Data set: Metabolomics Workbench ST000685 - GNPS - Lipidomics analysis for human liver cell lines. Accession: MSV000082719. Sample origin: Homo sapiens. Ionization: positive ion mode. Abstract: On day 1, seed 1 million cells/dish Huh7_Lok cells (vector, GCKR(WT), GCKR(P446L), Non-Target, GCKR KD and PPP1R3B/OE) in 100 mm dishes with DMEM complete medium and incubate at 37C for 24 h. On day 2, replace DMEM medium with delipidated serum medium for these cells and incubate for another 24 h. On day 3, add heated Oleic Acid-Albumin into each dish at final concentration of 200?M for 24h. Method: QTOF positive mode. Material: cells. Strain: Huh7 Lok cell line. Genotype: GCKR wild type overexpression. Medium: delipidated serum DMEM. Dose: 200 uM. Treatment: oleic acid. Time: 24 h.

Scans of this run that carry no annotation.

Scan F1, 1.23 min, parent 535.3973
strong (>30%): 535.3954
medium (5-30%): 339.2497 475.2974
weak (<5%): 104.1080 184.0731 319.2267 363.1723 419.2344 476.2063 499.3736 504.3058 517.3893 518.2061 518.3945

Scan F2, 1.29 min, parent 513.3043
strong (>30%): 454.2317 513.3032
medium (5-30%): 146.9812
weak (<5%): 59.0609 86.0975 184.0698 453.1585 453.2225 455.1736 460.3868 477.3919 478.3943 495.3759 511.6713

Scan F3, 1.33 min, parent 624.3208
strong (>30%): 483.2482 542.3207 624.3212
medium (5-30%): 104.1072 105.1092 184.0736 461.2034 507.2483 564.3038 566.3203
weak (<5%): 146.9803 503.1900 505.2341 521.2153

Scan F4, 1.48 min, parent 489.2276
strong (>30%): 105.0696 489.2271
medium (5-30%): 119.0495 293.1002 369.1735 383.1491 431.1726
weak (<5%): 209.1285 229.0833 249.1094 387.1707 392.3499 429.1417 429.2417

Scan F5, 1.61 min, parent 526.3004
strong (>30%): 526.3040
medium (5-30%): 104.1075 203.0061 262.0815 327.2045 467.2742 483.2445
weak (<5%): 184.0728 206.0595 370.1763 419.1972 459.2460 478.2567 518.3203

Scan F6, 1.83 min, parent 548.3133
strong (>30%): 548.3105
medium (5-30%): 184.0722 489.2379
weak (<5%): 86.0969 104.1071 162.9550 323.2789 327.2900 530.3594 546.5381

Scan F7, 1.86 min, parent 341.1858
strong (>30%): 281.2468 341.1851
medium (5-30%): 95.0864 152.0620 166.0770 228.0928 229.0405 245.2264 247.0510 263.2375 281.1755 299.2577 301.1418 309.2399

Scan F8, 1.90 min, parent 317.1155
strong (>30%): 317.1151
medium (5-30%): 135.1130 214.9551 256.9607 257.2721 274.9758 292.9855 300.2628
weak (<5%): 55.0554 87.0411 258.2498 268.2365

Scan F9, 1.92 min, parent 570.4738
strong (>30%): 371.2273
medium (5-30%): 89.0604 133.0856 177.1112 511.2786 553.4294
weak (<5%): 221.1371 265.1628 283.1742 327.2008 353.2168 568.6139

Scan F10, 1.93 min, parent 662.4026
strong (>30%): 662.4074
medium (5-30%): 184.0720 479.3309 603.3230 619.4371
weak (<5%): 419.2716 499.1994 499.2356 543.2646 602.3019 602.3508 602.3854 603.2823 644.3945

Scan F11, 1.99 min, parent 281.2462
strong (>30%): 149.0220 150.0257 151.0279
medium (5-30%): 97.0756 121.0293 122.0331 123.0326 206.0890 207.0900 281.2430
weak (<5%): 83.0863 135.0808 181.1675 245.2274

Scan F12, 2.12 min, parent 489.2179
strong (>30%): 321.0280 377.0912 433.1541 489.2158
medium (5-30%): 147.0198
weak (<5%): 175.0152 241.0613

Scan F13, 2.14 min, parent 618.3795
strong (>30%): 88.1134 618.3774
weak (<5%): 531.2720

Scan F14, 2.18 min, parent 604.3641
strong (>30%): 546.3516 604.3622
medium (5-30%): 74.0972 487.2784 531.2753
weak (<5%): 119.0863 146.9815 305.2425 341.3047 441.3227 463.3442 544.3258 586.4078 587.4199

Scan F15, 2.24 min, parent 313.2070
strong (>30%): 91.0535 149.0222 295.1933 313.2054
medium (5-30%): 205.0845 239.0673 281.2467
weak (<5%): 81.0688 95.0820 109.1008 121.0283 133.0996 253.2152 295.2409

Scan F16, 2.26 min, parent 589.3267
strong (>30%): 589.3267
medium (5-30%): 59.0623
weak (<5%): 531.2692 587.5389

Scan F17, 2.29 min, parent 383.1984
strong (>30%): 383.1973
medium (5-30%): 119.0848 301.1409 301.2112
weak (<5%): 83.0511 133.0615 147.0807 147.1155 159.0220 211.0486 323.1748 327.1384 351.2882 365.3176

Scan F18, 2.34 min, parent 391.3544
strong (>30%): 149.0223 391.3571
medium (5-30%): 167.0338 331.1456 331.2469
weak (<5%): 67.0564 81.0696 109.1051 137.1320 251.2021 265.2178 279.1577 279.2330 321.2797

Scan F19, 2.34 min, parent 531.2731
strong (>30%): 119.0854 531.2738
medium (5-30%): 122.0700 133.0642 397.2021 410.2921 411.1818 472.3076
weak (<5%): 117.0689 123.0749 235.1501 307.1158 428.2794 471.3126

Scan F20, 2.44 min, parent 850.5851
strong (>30%): 546.3519 850.5889
medium (5-30%): 465.2340 487.2780 568.3326
weak (<5%): 104.1072

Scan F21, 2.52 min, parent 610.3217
strong (>30%): 610.3219
medium (5-30%): 593.4764
weak (<5%): 86.0971 184.0720 277.2165 279.2308 297.2444 327.2245 328.2311 355.0688 539.3881 539.4444 557.4668 575.4655

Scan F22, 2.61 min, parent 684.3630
strong (>30%): 643.3115 661.3212 684.3677
medium (5-30%): 583.2444 639.3084
weak (<5%): 526.1756 527.1813 581.2428 582.2410 639.3484

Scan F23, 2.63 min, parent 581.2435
strong (>30%): 525.1793 581.2420
medium (5-30%): 337.0227 393.0866 469.1164
weak (<5%): 147.1161 239.0451 413.0553

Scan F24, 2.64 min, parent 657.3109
strong (>30%): 584.2524 640.3155
medium (5-30%): 528.1884 581.2432 582.2487 583.2494 637.3068 638.3093 639.3132
weak (<5%): 525.1812 526.1848 527.1879 655.3377

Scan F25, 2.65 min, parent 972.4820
strong (>30%): 637.3057 654.3323
medium (5-30%): 581.2433 638.3105 655.3361 972.4823
weak (<5%): 582.2468

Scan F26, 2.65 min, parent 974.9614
strong (>30%): 637.3058 659.2891 974.9571
medium (5-30%): 581.2427 638.3096 654.3308 660.2916
weak (<5%): 582.2467 639.3154 655.3369 966.4428 966.9478

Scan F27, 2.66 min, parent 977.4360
strong (>30%): 659.2870 977.4400
medium (5-30%): 660.2909
weak (<5%): 659.7895

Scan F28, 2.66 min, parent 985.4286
strong (>30%): 659.2863 675.2596 985.4242
medium (5-30%): 660.2880 676.2667 982.2391
weak (<5%): 637.2991 976.9579

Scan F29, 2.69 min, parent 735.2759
strong (>30%): 735.2714
weak (<5%): 184.0734 637.3059 659.2886 675.2597 705.2668

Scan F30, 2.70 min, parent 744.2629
strong (>30%): 659.2850 744.2639
medium (5-30%): 700.2808
weak (<5%): 661.3223

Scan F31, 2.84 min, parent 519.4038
strong (>30%): 239.1615 519.4004
medium (5-30%): 303.2308 475.3700
weak (<5%): 295.2251 303.2533 445.3406 460.2484 476.2789 484.3756

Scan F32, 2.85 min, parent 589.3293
strong (>30%): 59.0629 589.3290
weak (<5%): 119.0837 426.3333 442.3169 553.2353 571.4410 587.5785

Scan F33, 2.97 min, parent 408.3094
strong (>30%): 221.1744 250.1771 266.1723 408.3067
medium (5-30%): 81.0190 164.1034 178.1196 192.1343 206.1500 220.1654 222.1803 248.1620 362.3025 406.2927

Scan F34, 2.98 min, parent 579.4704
strong (>30%): 171.1016 301.1404 561.4864 579.4630
medium (5-30%): 59.0619 97.1028 125.0948 245.2250 263.2350 391.3935 403.3589 519.9016 543.4756 577.6378

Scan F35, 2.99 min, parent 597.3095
strong (>30%): 455.1333 597.3060
medium (5-30%): 59.0615 318.2177 319.2281 561.4821 562.4862 579.4980 595.5285
weak (<5%): 59.0787 281.2412 299.2552 473.1406 537.3381

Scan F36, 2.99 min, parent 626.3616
strong (>30%): 626.3608
medium (5-30%): 88.1123 433.3622
weak (<5%): 167.0753 283.2634 566.3676 584.2796 608.4365 608.4650 608.4949

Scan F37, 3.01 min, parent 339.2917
strong (>30%): 256.9668 339.2873
medium (5-30%): 111.1154 135.1148 158.9990 165.1689 274.9723 279.2289 321.2747
weak (<5%): 55.0579 57.0754 81.0696 137.1294 147.1109

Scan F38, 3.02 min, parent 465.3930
strong (>30%): 465.3909
medium (5-30%): 447.3855
weak (<5%): 59.0600 172.1517 184.0733 239.1464 323.2263 405.3399 429.3748

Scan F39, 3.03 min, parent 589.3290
strong (>30%): 589.3268
medium (5-30%): 59.0632 309.2770 529.3262 547.3536 553.4578
weak (<5%): 309.3025 426.3300 451.2898 547.3157

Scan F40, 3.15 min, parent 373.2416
strong (>30%): 271.2626 373.2414
medium (5-30%): 286.8955 289.2721 313.2690 356.1093 357.0740
weak (<5%): 129.0564 183.0652

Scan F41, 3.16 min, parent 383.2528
strong (>30%): 323.2257 341.2361 383.2543
medium (5-30%): 301.1417 359.2466 365.3133
weak (<5%): 273.2564 291.2682 309.2106

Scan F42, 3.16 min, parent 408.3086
strong (>30%): 221.1746 250.1767 266.1729 408.3091
medium (5-30%): 81.0191 192.1352 206.1514 249.2046 278.2092 307.2472 362.3044 367.2733 391.3409 406.2952

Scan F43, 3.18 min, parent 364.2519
strong (>30%): 323.2256 329.2952 341.2359 347.3054
medium (5-30%): 253.2514 254.2537 255.2577 327.2901 328.2904 364.2513
weak (<5%): 57.0717 71.0860 273.2697 359.2447

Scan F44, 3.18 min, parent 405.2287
strong (>30%): 323.2255 341.2358 405.2300
medium (5-30%): 327.2885 345.2993 364.2518
weak (<5%): 81.0709 95.0864 253.2503 345.2141 359.2439

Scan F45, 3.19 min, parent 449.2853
strong (>30%): 367.2820 389.2637 449.2847
medium (5-30%): 104.9919 315.2251
weak (<5%): 307.2476 366.2802 407.2813 431.3528 431.3888

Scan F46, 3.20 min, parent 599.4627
strong (>30%): 599.4654
medium (5-30%): 219.1737 220.1780 221.1802
weak (<5%): 203.1404 204.1438 499.3837 581.4523 581.5074 582.3825 597.5508

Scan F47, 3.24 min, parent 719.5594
strong (>30%): 719.5597
medium (5-30%): 677.2966
weak (<5%): 184.0727 409.1751 413.2658 467.3165 621.2351 659.2852 717.0182

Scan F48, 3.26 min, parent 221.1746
strong (>30%): 137.0593 137.0973 146.0695 163.1348 205.1461
medium (5-30%): 100.9757 133.0998 137.1147 161.0962 165.0865 177.1709 178.1397 179.1084 203.1299

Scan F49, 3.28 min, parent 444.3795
strong (>30%): 59.0624 444.3790
medium (5-30%): 310.2113 323.2250 324.2278
weak (<5%): 309.2093 328.2289 341.2355 342.2381 363.2867 384.2556 409.3681 427.3728

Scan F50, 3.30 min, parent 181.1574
strong (>30%): 98.9754
medium (5-30%): 54.9860 56.9667 71.9524 140.0011 181.1559
weak (<5%): 116.9886 121.1016 158.0117 163.1500

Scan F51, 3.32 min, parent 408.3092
strong (>30%): 221.1741 250.1776 362.3018 408.3089
medium (5-30%): 81.0189 94.0260 164.1039 178.1202 192.1355 206.1502 220.1659 236.1612 266.1720 294.1667

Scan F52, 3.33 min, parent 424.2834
strong (>30%): 237.1485 424.2815
medium (5-30%): 96.9919 222.1248 252.1358 266.1505 323.2249 341.2368 378.2737
weak (<5%): 194.0936 208.1117 265.1434 310.1396 407.3376

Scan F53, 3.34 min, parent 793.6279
strong (>30%): 221.1732 250.1770 408.3073 793.6255
medium (5-30%): 266.1716 362.3019
weak (<5%): 184.0732 206.1502 220.1674 222.1817 236.1595 294.1659 295.1724 775.5605

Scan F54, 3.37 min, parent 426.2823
strong (>30%): 239.1503 409.3619 426.2811
medium (5-30%): 129.0955 188.1490 238.1391 256.2702 325.2382 385.2286 391.3649
weak (<5%): 121.0998 391.3146 409.2749 409.3234

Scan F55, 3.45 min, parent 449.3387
strong (>30%): 59.0619
medium (5-30%): 177.1355 431.3019 431.3927
weak (<5%): 59.0863 431.3620

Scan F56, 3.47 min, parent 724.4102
strong (>30%): 724.4108
medium (5-30%): 88.1129
weak (<5%): 184.0699 637.3381 659.2727 692.5041

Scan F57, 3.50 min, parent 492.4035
strong (>30%): 102.1273 363.1704 419.2347 475.2949 492.4030
medium (5-30%): 251.0468 307.1093 448.3480 475.3637 490.7582
weak (<5%): 102.0889 380.1737 433.2770 436.2303

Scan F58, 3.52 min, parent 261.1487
strong (>30%): 98.9752 159.0317
medium (5-30%): 99.9789 139.9994 158.9933 160.0331 177.0095 178.0428
weak (<5%): 201.0614

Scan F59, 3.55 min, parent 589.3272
strong (>30%): 589.3242
medium (5-30%): 59.0616 571.4286
weak (<5%): 171.1230 441.2140 451.0765 531.4352 547.1535

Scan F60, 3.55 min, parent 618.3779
strong (>30%): 88.1123 618.3804
medium (5-30%): 256.3022 441.3187 455.3358 506.1908 558.2620
weak (<5%): 184.0716

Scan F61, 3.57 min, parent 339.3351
strong (>30%): 310.3094 339.3352
medium (5-30%): 256.9639
weak (<5%): 83.0862 98.9777 109.1030 123.1166 214.2517 214.9533 257.2563 274.9748 279.2341 307.2629 321.3280

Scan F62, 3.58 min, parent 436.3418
strong (>30%): 149.0226 391.2854 436.3461
medium (5-30%): 167.0332 376.2588 419.3742
weak (<5%): 71.0896 89.0606 113.1317 195.1227 261.1464 279.1577 418.3763 419.3251

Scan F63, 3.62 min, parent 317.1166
strong (>30%): 256.9644 317.1152
medium (5-30%): 98.9762 256.9389 258.2538 274.9742 274.9960
weak (<5%): 135.1140 136.9312 154.9314 214.9513 233.0304 256.9886 275.9718

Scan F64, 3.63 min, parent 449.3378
strong (>30%): 59.0619
medium (5-30%): 361.3105 389.3474 408.2857 431.3224 431.3533 431.3862
weak (<5%): 307.2206 357.2874 393.0801 393.0913 403.3970 408.2681 413.3428

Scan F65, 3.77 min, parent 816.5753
strong (>30%): 816.5729
medium (5-30%): 184.0725 798.5619
weak (<5%): 185.0752 716.4832

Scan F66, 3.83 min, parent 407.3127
strong (>30%): 407.3122
medium (5-30%): 149.0243
weak (<5%): 95.0844 97.1019 121.0292 149.0501 155.0130 184.0714 304.9825 347.2961 363.2862 389.3348 389.3789

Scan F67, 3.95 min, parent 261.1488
strong (>30%): 98.9756
medium (5-30%): 80.0536 99.9792 140.0000 141.0024 141.0418 159.0293 160.0322 177.0433 201.0605
weak (<5%): 159.9983 177.0086 200.0581

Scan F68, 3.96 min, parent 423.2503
strong (>30%): 405.3707 423.2500
medium (5-30%): 133.1031 165.0893 184.0768 205.1232 214.9892 387.3234 391.3711 405.3434
weak (<5%): 189.1598

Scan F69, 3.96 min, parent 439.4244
strong (>30%): 439.4259
medium (5-30%): 227.1978 257.2627 351.3245 376.3285 398.2964 421.3666 422.3623
weak (<5%): 97.0987 205.1980 239.2510 315.2990 379.2945 397.1831

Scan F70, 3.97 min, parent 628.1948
strong (>30%): 355.0690 371.0995 445.1182 628.1912
medium (5-30%): 207.0314 223.0617 266.9969 281.0494 285.0082 297.0793 341.0184 429.0875 593.1578
weak (<5%): 241.0735

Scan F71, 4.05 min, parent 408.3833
strong (>30%): 149.0222 391.2828
medium (5-30%): 167.0332 279.1580
weak (<5%): 57.0705 71.0867 113.1328 195.1214 261.1483 391.3507 408.3830

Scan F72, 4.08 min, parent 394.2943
strong (>30%): 149.0226 150.0254 151.0275 394.2961
medium (5-30%): 121.0278 152.0303 167.0336 168.0352 169.0378 282.1663 377.3301
weak (<5%): 71.0864 170.0419 281.1623

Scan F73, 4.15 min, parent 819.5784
strong (>30%): 184.0726 429.2393 636.4664 760.4599 801.5842
medium (5-30%): 185.0762 635.4650 759.4620
weak (<5%): 759.4886 816.9595

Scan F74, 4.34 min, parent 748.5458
strong (>30%): 748.5462
medium (5-30%): 184.0725 730.5361
weak (<5%): 746.1373 746.1959

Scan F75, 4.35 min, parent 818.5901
strong (>30%): 818.5891
medium (5-30%): 184.0726 800.5784
weak (<5%): 635.4620 678.4650 718.5027 759.4556

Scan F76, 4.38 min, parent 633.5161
strong (>30%): 633.5157
medium (5-30%): 531.4481 545.4642 615.5079
weak (<5%): 362.2874 375.2968 413.2650 431.3574 473.4102 502.4528 517.4323 559.4789 573.4954 631.5190

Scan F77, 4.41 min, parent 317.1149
strong (>30%): 256.9642 317.1118
medium (5-30%): 98.9749 274.9786
weak (<5%): 81.0717

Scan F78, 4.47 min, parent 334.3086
strong (>30%): 334.3038
medium (5-30%): 171.1073 317.2002

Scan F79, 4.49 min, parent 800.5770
strong (>30%): 782.5654 800.5763
medium (5-30%): 184.0726

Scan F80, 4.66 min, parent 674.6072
strong (>30%): 184.0732 284.3311
medium (5-30%): 185.0751 643.2854 674.6047
weak (<5%): 124.9998

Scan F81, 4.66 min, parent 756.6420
strong (>30%): 284.3301 756.6393
medium (5-30%): 184.0723

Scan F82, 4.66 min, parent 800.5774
strong (>30%): 184.0723 782.5677 800.5767

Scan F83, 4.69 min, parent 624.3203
strong (>30%): 624.3193
medium (5-30%): 511.1913 512.1942 568.2565
weak (<5%): 223.0522 224.0535 280.1173 281.1214 337.1827 435.1592 455.1282 456.1309 510.1885 567.2538

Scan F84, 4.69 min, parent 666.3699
strong (>30%): 621.3088 666.3666
medium (5-30%): 509.1840 565.2452
weak (<5%): 335.1759 433.1536 453.1197

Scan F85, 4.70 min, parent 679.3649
strong (>30%): 679.3621
medium (5-30%): 59.0626 621.3086
weak (<5%): 279.1125 335.1750 453.1196 509.1827 565.2445 677.1661

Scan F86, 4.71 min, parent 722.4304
strong (>30%): 621.3093 722.4243
medium (5-30%): 102.1277 509.1829 565.2456
weak (<5%): 335.1758

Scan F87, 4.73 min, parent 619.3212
strong (>30%): 223.0522 271.2159 453.1190 478.4213 559.4789
medium (5-30%): 269.1848 297.1266 321.0287 397.0621 509.1860

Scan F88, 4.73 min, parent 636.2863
strong (>30%): 184.0727 185.0789 495.4375 619.2928 621.3102
medium (5-30%): 239.2354 621.2682

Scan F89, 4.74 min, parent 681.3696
strong (>30%): 509.1845 565.2468 621.3089
medium (5-30%): 215.1426 223.0518 271.2057 279.1146 335.1772 453.1228 622.3365 681.3704
weak (<5%): 397.0605 619.3087 621.9489

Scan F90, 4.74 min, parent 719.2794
strong (>30%): 719.2773
medium (5-30%): 184.0722 453.1228 509.1860
weak (<5%): 223.0518 271.2046 279.1149 335.1781 367.0965 397.0608 547.4690 565.2451 659.2531 701.5657

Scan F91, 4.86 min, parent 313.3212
strong (>30%): 91.0551 149.0227 313.3223
medium (5-30%): 57.0736 65.0396 205.0839 222.8729 227.1641
weak (<5%): 61.0414 121.0272 123.1167 210.9400 239.0816
